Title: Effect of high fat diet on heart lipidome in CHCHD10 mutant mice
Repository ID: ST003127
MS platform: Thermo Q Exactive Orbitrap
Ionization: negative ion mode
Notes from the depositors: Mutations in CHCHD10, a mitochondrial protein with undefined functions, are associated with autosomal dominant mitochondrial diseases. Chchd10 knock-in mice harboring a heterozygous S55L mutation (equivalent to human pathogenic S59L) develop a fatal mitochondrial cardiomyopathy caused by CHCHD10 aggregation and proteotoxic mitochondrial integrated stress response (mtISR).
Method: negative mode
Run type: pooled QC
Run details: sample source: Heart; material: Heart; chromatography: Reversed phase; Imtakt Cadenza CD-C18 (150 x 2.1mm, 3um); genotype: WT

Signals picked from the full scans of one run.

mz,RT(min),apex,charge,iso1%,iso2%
738.1960,5.22,1.7e5,-,-,-
672.2904,5.22,1.6e5,-,-,-
271.0458,5.22,1.5e5,-,-,-
608.2571,5.22,1.5e5,-,-,-
450.2627,5.22,1.3e5,-,-,-
622.2547,5.24,7.6e5,1,34,-
578.3014,5.24,7.5e5,1,29,31
656.3178,5.24,7.5e5,-,-,-
643.1774,5.24,3.2e5,-,-,-
327.2326,5.24,2.9e5,-,-,-
1135.5964,5.24,2.6e5,1,85,-
672.2085,5.24,2.4e5,1,28,63
659.1721,5.24,1.5e5,-,-,-
736.2615,5.24,1.4e5,-,-,-
523.9590,5.24,8.2e4,-,-,-
640.3251,5.25,4.4e5,1,39,-
293.1765,5.25,4.3e5,-,-,-
640.3012,5.25,3.2e5,1,21,-
608.2370,5.25,2.6e5,-,-,-
868.5168,5.25,1.8e5,-,-,-
1592.8912,5.25,1.6e5,-,-,-
1087.5188,5.25,1.5e5,-,-,-
1071.5447,5.26,7.2e5,1,69,27
605.3208,5.26,6.5e5,-,-,-
609.2567,5.26,5.5e5,1,40,-
654.2359,5.26,4.6e5,1,31,-
702.3076,5.26,3.2e5,1,55,-
1017.5936,5.26,2.6e5,-,-,-
722.2226,5.26,2.1e5,-,-,-
478.2932,5.26,1.8e5,-,-,-
669.2009,5.26,1.8e5,-,-,-
571.2879,5.26,1.7e5,-,-,-
524.5897,5.26,1.5e5,-,-,-
1159.5965,5.26,1.4e5,-,-,-
469.2570,5.26,1.3e5,-,-,-
1165.5864,5.26,8.5e4,-,-,-
657.3209,5.27,3.0e5,1,22,-
665.2050,5.27,1.8e5,-,-,-
718.2883,5.27,1.7e5,-,-,-
706.2427,5.27,1.4e5,-,-,-
644.2361,5.28,2.8e5,-,-,-
660.2537,5.28,2.7e5,-,-,-
509.2660,5.28,1.9e5,-,-,-
626.2059,5.28,1.6e5,-,-,-
565.2721,5.30,4.8e5,1,39,-
1018.5984,5.30,1.3e5,-,-,-
742.2886,5.30,1.0e5,-,-,-
611.3129,5.30,3.4e5,-,-,-
319.2275,5.30,1.7e5,-,-,-
582.2359,5.30,1.7e5,-,-,-
606.3017,5.30,1.1e5,-,-,-
676.2259,5.30,9.5e4,-,-,-
487.3467,5.31,1.3e5,-,-,-
393.1716,5.33,8.3e4,-,-,-
696.2911,5.33,8.1e4,-,-,-
621.3041,5.34,8.8e5,1,27,8
1044.6133,5.34,4.6e5,1,46,-
616.3021,5.34,4.0e5,1,31,-
533.2878,5.34,2.6e5,1,36,-
343.2273,5.34,2.5e5,1,10,-
546.2847,5.34,1.0e5,-,-,-
241.1807,5.35,4.4e5,1,20,-
678.3078,5.35,2.6e5,-,-,-
1107.6618,5.35,1.8e5,1,54,-
694.2880,5.35,1.4e5,-,-,-
279.2326,5.35,1.2e5,-,-,-
710.2590,5.35,1.2e5,-,-,-
632.3177,5.36,7.8e5,1,42,-
554.3014,5.36,5.5e5,1,47,23
581.3205,5.36,5.5e5,1,30,12
1083.6625,5.36,3.3e5,1,40,-
700.3049,5.36,1.5e5,-,-,-
712.2610,5.36,1.2e5,-,-,-
684.2884,5.36,9.8e4,-,-,-
504.3091,5.37,6.2e5,1,32,-
648.2916,5.37,1.6e5,-,-,-
844.5163,5.37,1.4e5,1,60,-
1043.6103,5.38,7.8e5,-,-,-
297.2431,5.38,4.7e5,1,21,-
486.3432,5.38,4.6e5,-,-,-
1111.5958,5.38,1.4e5,1,50,-
679.3094,5.38,1.1e5,-,-,-
556.3251,5.38,1.0e5,-,-,-
410.1615,5.38,9.0e4,-,-,-
557.2872,5.39,3.7e5,1,28,-
291.1600,5.39,2.5e5,-,-,-
631.3359,5.39,1.8e5,-,-,-
604.3176,5.39,9.9e4,-,-,-
554.3239,5.39,8.5e4,-,-,-
649.1423,5.39,8.1e4,-,-,-
1133.6741,5.41,9.8e4,1,66,-
647.3199,5.42,3.1e5,1,42,-
682.3330,5.42,2.0e5,1,43,-
607.2007,5.42,8.7e4,-,-,-
317.0509,5.42,8.3e4,-,-,-
1019.6098,5.43,2.7e5,1,67,-
433.2357,5.43,2.5e5,1,28,-
1047.5447,5.43,2.0e5,1,62,-
654.3410,5.43,1.8e5,1,39,-
303.2327,5.43,1.1e5,-,-,-
1025.5631,5.44,5.5e5,1,68,22
600.2033,5.44,3.9e5,1,52,-
585.2564,5.44,2.9e5,-,-,-
1001.5630,5.44,2.6e5,1,78,30
598.2552,5.44,2.3e5,1,37,-
485.2670,5.44,1.7e5,-,-,-
1023.5453,5.44,1.3e5,-,-,-
620.2356,5.44,1.2e5,-,-,-
568.2652,5.45,8.2e5,1,33,-
616.3254,5.45,2.1e5,1,29,-
630.2355,5.45,2.0e5,1,22,-
636.2547,5.45,1.6e5,1,51,-
558.2365,5.45,1.5e5,-,-,-
584.2374,5.45,1.4e5,-,-,-
652.1986,5.45,1.1e5,-,-,-
242.1759,5.45,9.0e4,-,-,-
598.3073,5.46,9.4e4,-,-,-
596.3339,5.46,8.2e4,-,-,-
367.2156,5.47,1.2e5,-,-,-
1268.0020,5.47,1.1e5,-,-,-
586.2590,5.47,9.0e4,-,-,-
648.2084,5.47,8.1e4,-,-,-
620.2607,5.48,1.5e5,1,34,-
637.3290,5.50,6.4e5,1,36,9
526.3857,5.50,8.4e4,-,-,-
267.1964,5.51,4.2e5,1,17,-
653.3010,5.51,3.9e5,1,35,-
663.2983,5.53,8.7e4,1,57,-
591.2871,5.54,5.6e5,1,31,-
679.3112,5.54,1.6e5,-,-,-
710.2604,5.54,1.2e5,-,-,-
566.3128,5.54,8.7e4,1,47,-
639.2765,5.54,8.3e4,-,-,-
700.3053,5.55,2.7e5,1,39,-
1151.6492,5.55,1.6e5,1,79,-
684.2885,5.55,1.4e5,-,-,-
716.2791,5.55,1.3e5,-,-,-
301.2170,5.55,1.2e5,-,-,-
561.2558,5.55,1.1e5,-,-,-
576.2022,5.55,9.9e4,-,-,-
539.2927,5.55,9.5e4,-,-,-
616.3021,5.56,4.9e5,-,-,-
648.2918,5.56,2.8e5,-,-,-
694.2885,5.56,2.2e5,1,43,-
995.6103,5.56,2.2e5,1,61,-
762.2749,5.56,1.5e5,1,49,-
712.2608,5.56,1.4e5,1,47,-
387.2151,5.56,1.4e5,-,-,-
1083.6626,5.57,4.9e5,1,62,-
415.2253,5.57,2.4e5,1,12,-
461.2672,5.57,2.0e5,-,-,-
649.3100,5.57,1.6e5,-,-,-
1045.6222,5.57,1.3e5,1,52,-
709.2530,5.57,1.2e5,-,-,-
838.5603,5.57,1.2e5,1,49,-
643.3402,5.57,1.1e5,-,-,-
1100.6513,5.57,1.1e5,1,69,-
496.2678,5.57,1.1e5,-,-,-
554.3014,5.58,7.5e5,1,37,33
678.3078,5.58,4.0e5,-,-,-
544.2656,5.58,2.5e5,1,31,-
622.2876,5.58,1.8e5,-,-,-
705.4095,5.58,1.3e5,-,-,-
1135.6332,5.58,1.0e5,-,-,-
236.1051,5.58,7.9e4,-,-,-
483.2726,5.59,5.4e5,1,26,-
594.2805,5.59,1.0e5,-,-,-
630.3420,5.59,1.0e5,-,-,-
746.2949,5.59,8.9e4,1,36,-
298.2467,5.59,8.3e4,-,-,-
1518.0447,5.59,9.5e4,-,-,-
279.0718,5.61,8.6e4,-,-,-
528.2727,5.62,7.6e5,1,26,5
514.2936,5.62,8.7e4,-,-,-
424.1773,5.63,1.8e5,-,-,-
858.5320,5.63,1.4e5,1,57,-
526.3147,5.63,5.1e5,-,-,-
567.2871,5.64,4.1e5,1,33,-
341.1953,5.65,1.8e5,1,20,-
407.1871,5.66,1.9e5,-,-,-
520.2694,5.66,1.7e5,1,24,-
527.3181,5.66,1.4e5,-,-,-
559.3039,5.66,8.1e4,-,-,-
493.2508,5.66,8.3e4,-,-,-
362.2369,5.67,8.1e5,1,21,6
340.2030,5.67,7.9e5,1,10,5
665.2919,5.67,1.5e5,-,-,-
607.3371,5.68,9.6e4,-,-,-
908.5482,5.68,7.9e4,-,-,-
617.3043,5.69,2.0e5,-,-,-
801.9841,5.69,1.4e5,-,-,-
898.9709,5.69,1.2e5,1,33,-
580.3174,5.69,7.9e4,-,-,-
682.3336,5.70,5.7e5,1,35,11
658.3342,5.70,1.8e5,1,39,-
728.3245,5.70,1.4e5,-,-,-
265.1477,5.70,9.6e4,-,-,-
744.3043,5.70,9.3e4,-,-,-
631.3365,5.70,3.2e5,1,30,-
604.3177,5.70,2.5e5,1,39,31
784.9935,5.70,1.5e5,-,-,-
577.2758,5.72,2.2e5,-,-,-
554.3244,5.72,1.9e5,1,40,-
666.3187,5.72,1.6e5,-,-,-
750.3208,5.72,1.4e5,-,-,-
1045.6262,5.72,1.4e5,1,54,-
641.3031,5.72,1.2e5,-,-,-
337.2054,5.73,1.5e5,-,-,-
612.2529,5.73,1.4e5,1,36,-
574.2551,5.73,1.2e5,-,-,-
672.3057,5.73,8.8e4,-,-,-
544.2656,5.73,4.2e5,1,28,-
561.2564,5.73,1.4e5,1,38,-
640.3619,5.74,5.2e5,1,36,7
644.3220,5.74,2.6e5,-,-,-
698.3078,5.74,9.2e4,-,-,-
576.2033,5.74,1.3e5,-,-,-
522.2833,5.75,1.4e5,-,-,-
307.1948,5.75,1.4e5,-,-,-
529.3315,5.75,1.3e5,-,-,-
609.2140,5.75,9.4e4,1,38,-
594.2658,5.75,8.8e4,-,-,-
560.2391,5.76,8.4e4,-,-,-
643.3188,5.76,7.5e5,-,-,-
504.2733,5.76,1.4e5,1,31,-
1052.6214,5.76,1.0e5,1,73,-
554.2870,5.77,2.2e5,1,27,-
593.3033,5.78,2.8e5,1,30,-
960.5582,5.78,1.1e5,-,-,-
993.5678,5.78,9.2e4,1,76,-
551.2602,5.79,8.0e5,-,-,-
583.1977,5.79,3.7e5,1,35,17
967.5531,5.79,2.8e5,1,38,14
568.2500,5.79,2.8e5,1,33,-
619.2477,5.79,2.2e5,1,31,-
613.2309,5.79,1.6e5,1,24,-
603.2320,5.79,1.4e5,-,-,-
279.2327,5.79,1.2e5,-,-,-
581.2497,5.79,1.1e5,-,-,-
578.1948,5.79,1.0e5,1,20,-
541.2314,5.80,1.1e5,1,30,36
582.1898,5.80,8.6e4,-,-,-
635.2216,5.80,8.3e4,-,-,-
552.3305,5.81,3.9e5,1,31,-
567.2322,5.81,1.1e5,-,-,-
989.5339,5.81,1.0e5,1,62,-
417.2106,5.81,9.6e4,-,-,-
250.1447,5.81,1.5e5,-,-,-
388.2526,5.83,7.9e5,1,23,5
249.9780,5.83,1.2e5,-,-,-
235.9259,5.83,1.0e5,-,-,-
608.1379,5.83,8.1e4,-,-,-
592.3274,5.85,1.2e5,-,-,-
624.2702,5.87,1.6e5,1,39,-
503.2974,5.87,1.1e5,-,-,-
243.1963,5.88,4.8e5,1,13,-
255.2328,5.88,1.2e5,1,24,-
611.2723,5.89,2.9e5,1,25,-
662.2694,5.89,1.7e5,1,44,-
1053.5946,5.89,1.4e5,1,54,-
584.2526,5.89,1.2e5,1,48,35
594.2819,5.89,7.3e5,1,33,8
502.2944,5.89,4.1e5,-,-,-
626.2191,5.89,1.9e5,1,41,9
610.2548,5.89,1.3e5,-,-,-
1075.5761,5.89,8.0e4,1,56,-
311.2016,5.90,1.5e5,1,27,-
646.2521,5.90,1.2e5,1,41,-
546.2856,5.90,1.1e5,1,30,-
1021.6263,5.92,2.0e5,1,56,28
656.2520,5.92,1.2e5,1,34,-
529.3024,5.92,9.4e4,-,-,-
511.2942,5.92,8.3e4,-,-,-
535.3039,5.94,2.9e5,1,29,-
654.3088,5.94,1.5e5,-,-,-
670.2885,5.94,1.0e5,1,46,-
598.2888,5.94,8.0e4,1,41,-
608.3182,5.94,7.2e5,1,36,-
624.2921,5.94,9.7e4,-,-,-
530.3017,5.95,3.2e5,1,27,30
592.3033,5.95,2.1e5,-,-,-
474.2856,5.95,1.7e5,-,-,-
558.3244,5.95,1.4e5,-,-,-
676.3054,5.95,2.0e5,1,27,-
381.2315,5.95,1.0e5,-,-,-
1035.6635,5.95,9.9e4,1,59,-
480.3093,5.96,3.7e5,1,29,-
295.2277,5.96,1.2e5,1,29,-
660.2894,5.96,9.1e4,1,17,-
473.2823,5.97,5.0e5,-,-,-
522.2852,5.98,1.7e5,1,31,-
623.1643,5.98,1.2e5,-,-,-
293.2123,5.99,9.1e4,-,-,-
489.2775,5.99,3.6e5,1,28,-
464.2779,5.99,1.2e5,1,30,-
495.2662,5.99,8.9e4,1,36,43
470.3484,6.01,1.4e5,1,30,-
684.3496,6.02,1.1e5,1,41,-
281.2484,6.03,2.4e5,1,22,-
409.2361,6.04,2.5e5,1,24,-
585.3042,6.04,1.7e5,1,34,-
503.2972,6.05,8.2e4,-,-,-
554.2881,6.06,2.0e5,1,42,-
1047.6418,6.06,9.1e4,1,68,-
770.3088,6.06,8.7e4,-,-,-
624.3059,6.07,1.6e5,-,-,-
686.3042,6.07,1.5e5,1,41,-
712.2767,6.07,1.1e5,-,-,-
702.3211,6.08,3.5e5,1,35,-
680.3235,6.08,2.6e5,1,60,23
696.3041,6.08,2.4e5,1,37,-
558.3139,6.08,2.3e5,1,28,-
651.3254,6.08,1.6e5,1,32,-
718.2953,6.08,1.4e5,-,-,-
641.3780,6.08,9.2e4,-,-,-
711.2703,6.08,8.7e4,-,-,-
626.3046,6.08,8.0e4,-,-,-
1104.6842,6.08,8.0e4,-,-,-
556.3171,6.09,6.9e5,-,-,-
506.3248,6.09,6.7e5,1,39,7
1087.6940,6.09,5.0e5,1,60,15
618.3181,6.09,4.7e5,1,44,-
650.3073,6.09,2.6e5,-,-,-
1155.6823,6.09,2.0e5,1,40,15
714.2762,6.09,1.3e5,-,-,-
707.4250,6.09,1.2e5,1,40,-
1223.6677,6.09,9.3e4,-,-,-
645.3561,6.09,8.0e4,-,-,-
1078.6690,6.10,1.6e5,1,52,36
488.3587,6.10,1.4e5,1,29,-
624.3513,6.10,8.7e4,-,-,-
1129.6654,6.12,4.0e5,1,52,-
834.5316,6.12,1.0e5,-,-,-
671.2917,6.15,1.9e5,-,-,-
559.3268,6.15,1.3e5,-,-,-
1052.6530,6.15,6.7e5,1,71,-
482.3148,6.15,2.8e5,-,-,-
584.3572,6.15,2.1e5,-,-,-
1465.9680,6.17,5.2e5,1,35,-
681.4098,6.17,3.9e5,1,35,-
1557.0081,6.17,3.1e5,1,91,-
685.2540,6.17,2.6e5,-,-,-
610.3236,6.17,2.5e5,-,-,-
255.2325,6.17,1.9e5,-,-,-
612.2615,6.17,1.5e5,-,-,-
1121.6373,6.17,9.7e4,-,-,-
722.2946,6.17,8.7e4,-,-,-
670.2880,6.18,4.7e5,-,-,-
1087.6332,6.18,4.1e5,1,68,-
540.6606,6.18,2.5e5,-,-,-
1149.6394,6.18,2.2e5,-,-,-
640.2563,6.18,8.2e4,-,-,-
1025.6342,6.19,5.8e5,1,61,38
688.2614,6.19,3.8e5,-,-,-
1119.6247,6.19,2.4e5,-,-,-
1093.6207,6.19,2.1e5,-,-,-
686.2602,6.19,2.0e5,-,-,-
654.3084,6.20,7.8e5,1,52,-
692.9958,6.20,4.4e5,1,62,-
1598.9778,6.20,2.8e5,-,-,-
1547.9821,6.20,2.7e5,1,75,-
1171.6375,6.20,2.7e5,1,87,-
1165.6183,6.20,2.6e5,1,76,-
1520.9621,6.20,2.5e5,-,-,-
299.2588,6.20,2.0e5,-,-,-
540.0076,6.20,1.8e5,-,-,-
584.3205,6.20,1.0e5,-,-,-
619.3400,6.20,9.6e4,-,-,-
624.2912,6.21,5.8e5,-,-,-
660.2895,6.21,3.6e5,-,-,-
1120.6348,6.21,3.3e5,-,-,-
533.3021,6.21,2.2e5,-,-,-
1187.6120,6.21,1.3e5,-,-,-
598.2881,6.22,2.4e5,-,-,-
1105.6556,6.23,3.3e5,-,-,-
1130.6672,6.23,1.8e5,-,-,-
692.2804,6.23,1.5e5,-,-,-
337.1996,6.23,1.4e5,-,-,-
676.3051,6.24,5.2e5,1,41,-
625.3089,6.24,2.4e5,-,-,-
694.9941,6.24,1.6e5,-,-,-
722.2963,6.24,1.0e5,-,-,-
321.2103,6.25,1.0e5,-,-,-
1136.7083,6.27,2.4e5,1,62,-
565.3347,6.27,1.1e5,-,-,-
513.3685,6.28,8.5e5,1,47,6
590.3802,6.28,6.7e5,1,32,-
1085.7122,6.28,1.9e5,1,61,-
1013.7286,6.28,1.2e5,1,71,-
279.0719,6.28,9.2e4,-,-,-
563.3614,6.30,5.6e5,1,26,29
625.3612,6.30,4.1e5,1,26,-
1101.7813,6.30,3.6e5,1,69,-
497.2882,6.30,2.8e5,-,-,-
709.3654,6.30,2.1e5,1,18,-
657.3512,6.30,1.9e5,-,-,-
325.2745,6.30,1.9e5,-,-,-
687.3683,6.30,1.8e5,1,28,-
639.3440,6.30,1.7e5,1,47,-
703.3489,6.30,1.5e5,-,-,-
